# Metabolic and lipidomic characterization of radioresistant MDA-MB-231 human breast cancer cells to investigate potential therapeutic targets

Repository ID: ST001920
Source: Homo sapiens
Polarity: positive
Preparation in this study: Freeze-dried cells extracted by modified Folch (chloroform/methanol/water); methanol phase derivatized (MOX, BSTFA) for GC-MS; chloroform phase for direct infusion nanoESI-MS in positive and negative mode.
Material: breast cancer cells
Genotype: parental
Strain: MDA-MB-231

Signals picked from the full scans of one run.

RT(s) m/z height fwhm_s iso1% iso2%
115 1169.0 1.8e4 2 - -
115 1070.6 1.7e4 4 - -
115 591.0 1.7e4 6 - -
115 1071.9 1.7e4 1 - -
115 598.9 2.0e4 1 - -
115 1069.2 1.8e4 3 - -
115 748.7 1.8e4 2 - -
115 1038.9 1.8e4 3 - -
115 1008.3 1.8e4 2 - -
115 623.1 1.7e4 10 - -
116 808.5 2.7e4 4 71 -
116 814.8 2.4e4 3 - -
116 531.8 1.9e4 2 - -
116 686.0 1.9e4 4 - -
116 733.6 3.1e4 3 - -
116 1169.3 2.0e4 6 - -
116 1069.5 1.6e4 6 - -
116 707.1 1.6e4 3 - -
116 776.5 1.9e4 4 - -
116 977.0 1.7e4 1 - -
116 984.6 1.7e4 2 - -
116 1040.4 1.7e4 9 - -
116 612.9 2.3e4 8 55 -
116 721.2 2.0e4 2 - -
116 1038.4 1.9e4 4 - -
116 705.6 1.6e4 2 - -
116 782.6 3.1e4 5 - -
116 616.9 1.8e4 2 - -
116 775.0 1.8e4 2 - -
116 832.5 2.4e4 2 - -
116 833.3 2.3e4 7 - -
116 735.5 2.0e4 4 - -
116 944.1 2.0e4 6 - -
116 752.3 1.8e4 2 - -
116 724.3 1.8e4 1 - -
116 626.5 1.8e4 3 - -
116 848.5 1.7e4 2 - -
116 896.7 2.8e4 3 - -
116 593.9 2.1e4 6 - -
116 504.6 1.7e4 4 - -
116 750.3 1.6e4 1 - -
116 1036.8 2.2e4 2 82 -
116 1088.4 1.9e4 4 57 -
116 836.4 1.8e4 1 - -
116 897.0 1.7e4 1 - -
117 579.4 2.3e4 2 - -
117 794.7 1.9e4 6 - -
117 805.6 2.3e4 2 - -
117 780.5 1.7e4 1 - -
117 747.9 1.6e4 1 - -
117 795.7 2.6e4 5 - -
117 596.7 1.7e4 2 - -
117 1058.4 1.7e4 3 106 -
117 575.6 1.6e4 2 - -
117 564.4 2.4e4 2 - -
117 791.1 2.3e4 4 - -
117 641.4 1.9e4 2 - -
117 776.3 1.7e4 3 - -
117 623.2 1.7e4 3 - -
117 611.8 2.4e4 5 - -
117 627.2 2.4e4 4 52 -
117 613.2 1.8e4 8 - -
117 562.7 2.8e4 2 - -
117 821.6 1.8e4 7 - -
117 688.7 1.8e4 2 - -
117 614.9 2.2e4 1 - -
117 591.8 2.1e4 2 - -
118 795.4 1.8e4 2 - -
118 576.9 2.7e4 5 - -
118 817.3 2.6e4 1 - -
118 1057.5 1.7e4 1 - -
118 694.1 1.7e4 4 - -
118 734.1 2.2e4 3 - -
118 1019.4 1.8e4 3 - -
118 537.4 1.8e4 1 - -
118 748.8 1.7e4 1 - -
118 593.0 3.2e4 4 - -
118 754.6 1.6e4 4 - -
118 734.7 3.1e4 2 - -
118 833.7 1.8e4 1 - -
118 1038.4 2.3e4 2 - -
118 985.5 2.1e4 5 - -
118 806.5 1.8e4 5 - -
118 959.9 1.8e4 4 - -
118 1041.8 1.8e4 4 - -
118 832.2 1.8e4 1 - -
118 822.8 1.7e4 1 - -
118 707.9 1.6e4 1 - -
118 595.9 2.1e4 2 - -
118 642.2 1.7e4 6 - -
118 823.7 1.7e4 1 - -
119 746.8 2.3e4 2 - -
119 735.6 1.9e4 2 - -
119 816.1 1.7e4 2 - -
119 686.9 2.1e4 2 - -
119 639.6 1.8e4 1 - -
119 1055.8 1.6e4 2 - -
119 576.5 2.2e4 2 - -
119 918.4 1.7e4 3 - -
119 823.1 1.8e4 3 - -
